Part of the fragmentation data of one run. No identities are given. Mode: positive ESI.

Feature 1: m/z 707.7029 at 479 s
             Ion m/z    RelativeIntensity
             59.0640                    1
             88.1123                   21
            184.0693                    6
            185.0773                    1
            264.2647                    3
            566.5700                    5
            584.5506                    1
            592.5543                    2
            602.5776                   21
            606.5035                    1
            620.5795                    3
            620.6089                    5
            647.5674                    1
            649.6180                    1
            707.6965                  100

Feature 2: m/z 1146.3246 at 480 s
             Ion m/z    RelativeIntensity
            147.0714                    1
            223.0684                    1
            281.0474                    3
            295.1006                    2
            297.0873                    1
            341.0005                    1
            341.0125                    3
            355.0555                    3
            355.0727                   10
            371.1019                   14
            429.0904                   11
            445.1166                   13
            503.0955                    5
            503.1158                    2
            577.1234                    1
           1111.2545                    3
           1111.2964                    8
           1142.6093                    1
           1146.3170                  100

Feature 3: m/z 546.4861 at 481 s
             Ion m/z    RelativeIntensity
            153.0897                    2
            165.0896                   18
            203.1454                    2
            207.1018                    6
            221.1535                   33
            251.1587                    3
            263.1640                   48
            335.2541                    1
            403.2336                    1
            431.3915                    3
            473.3957                    3
            490.3908                    1
            529.4481                    4
            529.5197                    1
            546.4875                  100

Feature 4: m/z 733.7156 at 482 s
             Ion m/z    RelativeIntensity
             88.1134                   35
            184.0739                    2
            262.2518                    2
            264.2673                    3
            272.1070                    2
            313.2729                   22
            314.2771                   18
            341.3035                    9
            342.3090                    9
            365.2679                    2
            369.3370                    3
            370.3397                    4
            392.2913                    4
            393.2934                    5
            420.3232                   13
            421.3258                   14
            592.5680                   25
            610.5928                    3
            628.5989                   30
            646.6097                   14
            715.5820                    3
            733.7140                  100

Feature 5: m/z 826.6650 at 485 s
             Ion m/z    RelativeIntensity
            184.0736                    8
            646.6373                    1
            654.6191                    1
            685.6114                   20
            767.5865                    2
            768.5803                    1
            778.6064                    2
            808.6631                    1
            815.7012                    8
            826.6611                  100

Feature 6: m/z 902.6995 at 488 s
             Ion m/z    RelativeIntensity
            184.0721                   14
            717.6584                    1
            761.6345                    2
            815.6933                   35
            843.6100                    1
            844.6742                   56
            902.6943                  100

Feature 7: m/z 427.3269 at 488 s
             Ion m/z    RelativeIntensity
             59.0594                    1
             59.0645                    1
            102.1278                    2
            162.9438                   18
            167.0999                    2
            185.1172                    8
            240.0270                    2
            264.2678                   18
            308.2099                    4
            344.1636                    2
            418.3213                   35
            427.3242                  100

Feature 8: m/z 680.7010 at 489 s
             Ion m/z    RelativeIntensity
             59.0628                    1
             88.1136                   18
            309.3266                    1
            310.3083                    2
            327.3394                    1
            495.2711                    2
            551.3256                    2
            593.5962                   15
            607.3903                    3
            663.4487                   12
            680.6984                  100

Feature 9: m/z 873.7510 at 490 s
             Ion m/z    RelativeIntensity
            184.0712                   14
            688.6282                    7
            815.6956                  100

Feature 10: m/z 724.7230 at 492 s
             Ion m/z    RelativeIntensity
             59.0625                   21
             88.1148                    5
            132.1117                    4
            132.1387                  100
            348.3357                    3
            364.2729                    5
            642.5797                    4
            648.6055                    4
            664.4440                    4
            664.4601                   13
            666.6400                   22

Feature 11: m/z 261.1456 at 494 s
             Ion m/z    RelativeIntensity
             98.9757                  100
             99.9798                   21
            139.9992                   28
            141.0058                   22
            149.0915                   14
            159.0006                   24
            159.0356                   19
            159.9927                    7
            160.0010                   11
            160.0356                   12
            200.0213                    5
            201.0210                    8
            201.0626                   18
            201.0946                    5
            208.1738                   16
            219.1088                    8
            220.0583                    3
            226.1423                    3
            226.1667                   28
            243.1174                    4
            244.1613                    3
            244.1877                    3

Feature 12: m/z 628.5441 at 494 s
             Ion m/z    RelativeIntensity
            183.1724                    1
            211.2008                    1
            250.2537                    2
            262.2507                   11
            262.2842                    2
            280.2650                    4
            309.2842                    3
            341.3131                    2
            355.2829                   14
            383.3149                   30
            411.3438                   22
            439.3772                   13
            467.4067                   18
            495.4297                    2
            495.4482                    7
            523.4609                    6
            551.5075                    4
            593.5285                    8
            610.5621                    5
            610.6144                    1
            611.4385                    2
            628.5408                  100

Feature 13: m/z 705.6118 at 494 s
             Ion m/z    RelativeIntensity
             59.0635                   15
            262.2511                    1
            313.2743                    1
            392.2982                    1
            628.5981                    1
            688.6121                    2
            705.6090                  100

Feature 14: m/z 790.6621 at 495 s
             Ion m/z    RelativeIntensity
            184.0729                   12
            605.5479                   69
            732.5488                    3
            790.6557                  100

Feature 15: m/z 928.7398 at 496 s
             Ion m/z    RelativeIntensity
            184.0728                   13
            507.3685                    3
            537.3913                    2
            537.4028                    3
            743.6810                    8
            787.6531                    3
            794.6913                    3
            831.5132                    2
            841.7059                    2
            868.5414                    8
            868.5717                    3
            868.6219                    4
            870.6917                  100
            893.6039                    2

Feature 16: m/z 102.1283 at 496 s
             Ion m/z    RelativeIntensity
             57.0736                    2
             58.0690                   19
             60.0481                   54
             60.0841                   21
             72.0845                    5
             74.0993                   13
             84.0832                    2
            102.1286                  100

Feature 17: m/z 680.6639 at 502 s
             Ion m/z    RelativeIntensity
             59.0643                   20
            264.2678                    1
            495.2629                    2
            551.3299                    2
            604.6008                    5
            607.3893                    3
            622.6113                    1
            662.6445                    1
            663.4528                   11
            680.6642                  100

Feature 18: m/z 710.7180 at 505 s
             Ion m/z    RelativeIntensity
             59.0631                    1
             88.1134                   21
             89.1159                    3
            264.2648                    2
            265.2674                    1
            282.2751                    1
            586.6096                    1
            587.5923                    1
            604.5985                    2
            605.6016                   15
            622.6127                    1
            623.6130                    7
            631.6053                    1
            692.5311                    1
            710.7172                  100

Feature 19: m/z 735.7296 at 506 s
             Ion m/z    RelativeIntensity
             88.1137                   36
            264.2680                    5
            282.2805                    1
            612.6069                    2
            630.6163                   31
            648.6263                   14
            735.7307                  100

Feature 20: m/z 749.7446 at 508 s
             Ion m/z    RelativeIntensity
            101.1085                    5
            102.1077                    2
            102.1288                   28
            184.0742                    3
            264.2664                    4
            310.3091                    2
            353.3516                    5
            354.3528                    2
            430.3320                    2
            602.6062                    2
            608.5724                    3
            614.5930                    3
            630.6201                   11
            631.6241                   10
            632.6210                   12
            634.5568                    3
            648.6159                    6
            648.6430                    3
            649.6161                    2
            650.6267                    5
            691.6946                    3
            749.7412                  100

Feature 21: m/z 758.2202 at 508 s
             Ion m/z    RelativeIntensity
            147.0650                    1
            207.0308                    1
            221.0831                    3
            266.9992                    1
            281.0500                   15
            295.1039                    1
            326.9648                    1
            341.0152                    7
            355.0680                    5
            415.0338                    5
            429.0873                    9
            503.1046                   14
            741.1933                    1
            758.2165                  100

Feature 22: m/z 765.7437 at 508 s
             Ion m/z    RelativeIntensity
             86.0935                    1
            101.1209                    3
            102.1289                    2
            116.1405                    1
            118.1227                   57
            264.2672                    1
            580.5331                   24
            624.5085                    2
            630.6141                   12
            705.5436                    1
            765.7374                  100

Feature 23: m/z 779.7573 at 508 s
             Ion m/z    RelativeIntensity
            132.1379                   98
            221.0491                    3
            354.3607                    3
            473.3255                    2
            474.3290                    7
            490.3160                    3
            638.5610                    2
            744.6249                   27
            762.6065                    2
            762.6289                    3
            779.7566                  100

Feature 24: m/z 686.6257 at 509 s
             Ion m/z    RelativeIntensity
            385.3300                  100
            651.5893                   79
            669.6008                   57
            684.3778                    2

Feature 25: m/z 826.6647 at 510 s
             Ion m/z    RelativeIntensity
            264.2659                    2
            278.2820                    2
            621.6117                    2
            628.6395                    3
            630.6463                    1
            646.6467                   12
            664.6540                    2
            767.5885                   12
            808.6992                   29
            826.6653                  100

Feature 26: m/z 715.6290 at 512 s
             Ion m/z    RelativeIntensity
             59.0618                    7
             59.0680                    1
            552.4838                    2
            600.5079                    6
            624.6256                    5
            698.4804                    8
            715.6344                  100

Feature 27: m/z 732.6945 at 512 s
             Ion m/z    RelativeIntensity
             59.0647                    8
            102.1279                    1
            184.0722                    5
            591.5688                    1
            656.6272                    3
            732.6940                  100

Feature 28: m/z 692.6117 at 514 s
             Ion m/z    RelativeIntensity
            282.2793                    5
            313.2742                   13
            339.2859                    4
            341.3060                    7
            345.3171                    3
            367.3215                    2
            391.3213                    6
            419.3516                    7
            577.5175                  100
            624.6283                    2
            657.5803                   34
            675.4839                    5
            675.5873                   17

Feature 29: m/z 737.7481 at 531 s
             Ion m/z    RelativeIntensity
             88.1137                   44
            264.2682                    6
            282.2786                    1
            614.6227                    3
            632.6328                   36
            650.6423                   16
            737.7458                  100

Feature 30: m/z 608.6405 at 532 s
             Ion m/z    RelativeIntensity
            268.2995                   17
            286.3085                    3
            340.3606                    7
            590.6221                   24
            591.3643                    1
            591.5908                    1
            606.6946                    1
            608.6336                  100

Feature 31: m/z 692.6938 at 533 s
             Ion m/z    RelativeIntensity
             59.0632                    8
            313.2724                    3
            353.3580                    2
            575.6780                    3
            577.5190                  100
            593.5950                    4
            614.6156                    3
            674.6469                    4
            675.4907                    7
            692.7037                   94

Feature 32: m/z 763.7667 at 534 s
             Ion m/z    RelativeIntensity
             88.1134                   21
            184.0732                    9
            185.0787                    3
            264.2722                    2
            282.2890                    3
            310.3095                    4
            339.2869                    1
            447.3162                    3
            578.5126                    6
            578.5414                    1
            632.6284                    1
            632.6467                    1
            640.6487                    2
            650.6157                    3
            658.6470                   17
            676.6569                    9
            746.5518                    2
            746.5859                    1
            763.7584                  100

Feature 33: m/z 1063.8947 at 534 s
             Ion m/z    RelativeIntensity
            413.2669                   11
            414.2715                    7
            459.2539                    2
            672.6205                   52
            673.6294                   90
            976.7426                    5
            976.7750                   10
           1063.9055                  100

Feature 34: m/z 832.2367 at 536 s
             Ion m/z    RelativeIntensity
            147.0658                    1
            184.0729                    5
            207.0317                    1
            221.0844                    3
            266.9982                    1
            281.0502                    6
            295.1031                    1
            341.0170                    2
            355.0700                   20
            400.9846                    1
            415.0353                    2
            429.0888                    3
            489.0519                    1
            503.1080                    3
            577.1248                    2
            815.2122                    1
            832.2387                  100

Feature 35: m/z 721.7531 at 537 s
             Ion m/z    RelativeIntensity
             59.0645                    2
             88.1140                   27
            262.2512                    2
            266.2700                    2
            312.2759                    1
            313.2762                    4
            341.2932                    1
            347.2967                    2
            397.2784                   17
            422.3796                    1
            580.5358                    7
            606.5479                   20
            616.6285                    3
            634.6435                   11
            634.6643                    2
            648.6284                    1
            658.6578                    4
            676.6530                    3
            686.6136                   11
            704.6014                    1
            704.6285                    3
            721.7507                  100

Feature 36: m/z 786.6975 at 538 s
             Ion m/z    RelativeIntensity
             88.1128                   11
            132.1405                    1
            184.0719                    7
            429.3061                    1
            645.6168                    1
            653.6589                    1
            699.5923                    4
            786.6979                  100

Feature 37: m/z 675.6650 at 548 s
             Ion m/z    RelativeIntensity
            360.3512                   43
            640.6254                  100
            658.6378                    5
            675.6626                   13

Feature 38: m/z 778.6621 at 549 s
             Ion m/z    RelativeIntensity
            193.0161                    2
            209.0123                    2
            221.0489                   14
            237.0434                    5
            461.2946                    6
            473.3289                   24
            489.3134                    3
            491.3414                    4
            677.6805                    2
            696.5923                   14
            713.5678                    3
            725.6147                    9
            731.5879                    2
            743.6195                   99
            760.6360                    3
            761.6339                   13
            778.6573                  100

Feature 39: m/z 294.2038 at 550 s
             Ion m/z    RelativeIntensity
            125.0588                    6
            133.0989                    7
            137.0591                    7
            143.0831                    7
            151.0517                    5
            157.0475                    7
            161.0969                   70
            165.0544                    9
            175.1118                    5
            193.1234                    6
            203.1053                   41
            221.1175                   77
            235.1700                    9
            238.1451                    9
            252.1407                    6
            252.1720                    7
            259.1156                   13
            259.1690                    6
            259.2088                    6
            277.1801                   37
            277.2162                   18
            294.2057                  100

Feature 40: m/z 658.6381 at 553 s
             Ion m/z    RelativeIntensity
            360.3502                   14
            640.6254                  100
            658.6413                   13

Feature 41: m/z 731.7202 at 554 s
             Ion m/z    RelativeIntensity
             74.0991                   22
            184.0745                    6
            315.2692                    2
            339.2907                    1
            364.2924                    1
            367.3239                    1
            393.2950                    3
            429.3531                    1
            575.4749                    2
            575.5000                    7
            601.5261                    6
            640.6486                    1
            696.5034                    3
            696.6151                    3
            696.6507                    7
            714.6207                    1
            714.6481                    5
            731.7207                  100

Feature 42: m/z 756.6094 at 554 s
             Ion m/z    RelativeIntensity
            100.1122                    1
            184.0736                    2
            315.2730                    1
            337.2404                   10
            360.3562                    1
            389.2950                    1
            397.2861                    2
            465.4254                    1
            483.3520                    1
            551.5012                    2
            696.5867                   20
            721.6442                    1
            721.6948                    1
            739.6657                    5
            756.5999                  100

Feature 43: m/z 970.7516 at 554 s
             Ion m/z    RelativeIntensity
            184.0712                   10
            355.2816                    4
            383.2457                    3
            393.2675                    2
            409.2547                    2
            437.3640                    3
            467.3684                    8
            477.3960                    3
            483.3629                    2
            593.2493                    2
            609.4651                    4
            621.2780                    2
            621.4977                    5
            825.6571                    3
            845.5430                   12
            863.5555                    5
            870.6608                    2
            875.5898                    3
            905.6407                    7
            935.6980                    7
            967.7214                    2
            970.7520                  100

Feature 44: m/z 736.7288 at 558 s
             Ion m/z    RelativeIntensity
             59.0630                    9
            178.9998                    2
            184.0708                    1
            194.9938                    1
            431.2822                    5
            449.2978                    1
            463.3705                    1
            465.3958                    1
            467.4091                   10
            491.4084                    3
            493.4298                    1
            495.4394                    3
            519.4394                    3
            547.4763                    1
            660.6614                    2
            678.6842                    1
            683.5437                    1
            683.5676                    1
            701.5748                   14
            718.6078                    1
            719.5809                    4
            736.7266                  100

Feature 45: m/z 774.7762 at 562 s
             Ion m/z    RelativeIntensity
             88.1137                   14
            184.0721                    2
            338.3381                    1
            520.5110                    1
            659.5904                    1
            687.6752                    2
            739.6549                    1
            756.7160                    1
            774.7776                  100

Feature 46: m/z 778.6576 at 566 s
             Ion m/z    RelativeIntensity
            193.0151                    2
            221.0476                   14
            237.0421                    4
            461.2936                    5
            473.3293                   19
            489.3239                    3
            491.3401                    5
            701.5909                    2
            713.5724                    2
            725.6060                    9
            731.5880                    5
            743.6180                  100
            760.6277                    2
            761.6306                   16
            778.6572                   97

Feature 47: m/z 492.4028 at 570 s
             Ion m/z    RelativeIntensity
             88.1137                    3
            102.1284                  100
            149.0216                    4
            167.0323                    2
            251.0413                    5
            307.1122                    5
            325.2170                    4
            363.1733                   23
            369.0181                    2
            391.2838                    4
            411.0880                    3
            419.2328                   16
            457.1604                    2
            475.2967                   31
            475.3952                    3
            492.4035                   64

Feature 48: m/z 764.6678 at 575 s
             Ion m/z    RelativeIntensity
            184.0743                    1
            211.2063                    1
            285.2416                    1
            311.2553                    1
            313.2733                    1
            465.3885                    1
            467.4106                    1
            491.4076                    7
            493.4252                   11
            495.4419                   15
            519.4387                   14
            521.4558                   12
            523.4708                   15
            547.4728                    4
            549.4852                    6
            577.5188                    2
            579.5350                    3
            706.5386                    1
            764.6735                  100

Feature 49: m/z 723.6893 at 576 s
             Ion m/z    RelativeIntensity
             59.0629                   12
            249.2542                    1
            425.3971                    2
            426.4008                    4
            451.4156                    1
            452.4217                    8
            477.4312                    4
            478.4326                    9
            547.4745                    2
            551.3320                    1
            577.5065                    1
            578.5103                    1
            578.5345                    1
            579.5364                    2
            608.5560                    3
            608.5931                    1
            663.4510                    5
            705.5376                    1
            706.5051                    3
            706.6311                    1
            706.6570                    1
            723.6949                  100

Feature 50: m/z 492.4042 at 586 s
             Ion m/z    RelativeIntensity
             88.1140                    3
            102.1285                  100
            149.0231                    4
            251.0467                    3
            307.1056                    4
            363.1714                   20
            391.2853                    7
            411.0951                    4
            419.2354                   16
            475.2237                    3
            475.2934                   23
            475.4041                    4
            492.4025                   70

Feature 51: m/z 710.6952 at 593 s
             Ion m/z    RelativeIntensity
            313.2744                   33
            339.2911                    8
            341.3001                    2
            419.4251                    3
            675.6624                  100
            693.6755                   60
            710.7004                   23

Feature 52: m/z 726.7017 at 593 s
             Ion m/z    RelativeIntensity
            313.2744                   22
            452.4179                    4
            453.4304                   34
            455.4326                    3
            691.6573                  100
            709.6496                    3
            709.6750                    3
            726.6937                   48

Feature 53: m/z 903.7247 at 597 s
             Ion m/z    RelativeIntensity
            377.2679                    1
            461.3608                    4
            520.3722                    1
            533.3718                    1
            561.4087                    1
            573.4872                    2
            575.4234                    1
            632.4927                    3
            645.5049                    2
            701.5654                    3
            715.5898                    3
            716.5886                    5
            717.5989                    3
            718.6701                    1
            744.6198                    1
            745.5928                   15
            761.5895                    7
            773.6199                    2
            789.5948                    1
            857.7233                    8
            901.7084                    2
            903.7228                  100

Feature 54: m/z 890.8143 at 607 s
             Ion m/z    RelativeIntensity
             59.0633                    1
             88.1129                   13
            581.8353                    1
            613.8670                    1
            890.8061                  100

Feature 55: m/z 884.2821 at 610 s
             Ion m/z    RelativeIntensity
            549.4717                    1
            549.4948                    1
            561.4868                    1
            563.4974                    1
            573.4761                    1
            575.4984                    2
            578.8069                    1
            579.8192                   22
            580.8268                   19
            581.8311                    8
            582.8331                    2
            599.5010                    1
            601.5131                    1
            610.8630                    1
            611.8727                   11
            612.8796                   10
            613.8910                    4
            614.8804                    1
            884.2805                  100

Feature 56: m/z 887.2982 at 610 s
             Ion m/z    RelativeIntensity
             59.0648                    1
            580.8305                    1
            581.8316                   17
            582.8348                   35
            583.8381                    3
            612.8772                    1
            613.8914                    8
            614.8915                   17
            869.7219                    1
            887.2969                  100

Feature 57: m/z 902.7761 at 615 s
             Ion m/z    RelativeIntensity
             59.0646                    2
            269.2252                    4
            596.8555                    6
            597.8616                  100
            598.8660                   12
            601.5230                    2
            602.5093                    2
            612.8851                    3
            613.8892                   53
            614.8968                    8
            619.4675                    3
            628.5339                    2
            629.5307                    3
            645.4817                    2
            717.6692                    5
            801.6854                   20
            885.7585                    9

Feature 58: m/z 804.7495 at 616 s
             Ion m/z    RelativeIntensity
            311.2621                    4
            413.2555                    6
            414.2619                   10
            453.4309                    8
            479.4370                    5
            481.4579                   64
            505.4567                    8
            507.4889                    8
            509.4919                   24
            531.4736                  100
            533.4901                   29
            535.5082                    7
            545.4521                   14
            547.4493                    5
            559.5029                   39
            561.5060                    5
            587.5508                   13
            601.4996                   14
            601.5294                   17
            603.5350                   11
            605.5593                    5
            787.7086                   43

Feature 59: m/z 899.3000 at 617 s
             Ion m/z    RelativeIntensity
            203.1777                    6
            287.2346                    9
            313.2704                    9
            339.2881                    6
            551.5019                   18
            552.4990                    5
            575.4949                    9
            577.5162                  100
            578.5190                   29
            594.8438                   11
            595.8516                    9
            596.8525                    7
            599.5019                   25
            600.5040                    6
            610.8755                    6
            611.8757                    6
            625.5162                   53
            626.5227                   12
            627.5344                    9
            881.7553                   27
            882.7553                   11
            899.2994                   61

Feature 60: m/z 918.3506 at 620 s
             Ion m/z    RelativeIntensity
            611.9111                    4
            612.8815                   32
            613.8872                  100
            614.8953                   41
            615.5161                    3
            615.8890                    8
            915.4023                    4
            918.3450                   99

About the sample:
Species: Homo sapiens
Sample: genotype: scrambled shRNA control; material: cultured cells; strain: GSC 8-11
Project: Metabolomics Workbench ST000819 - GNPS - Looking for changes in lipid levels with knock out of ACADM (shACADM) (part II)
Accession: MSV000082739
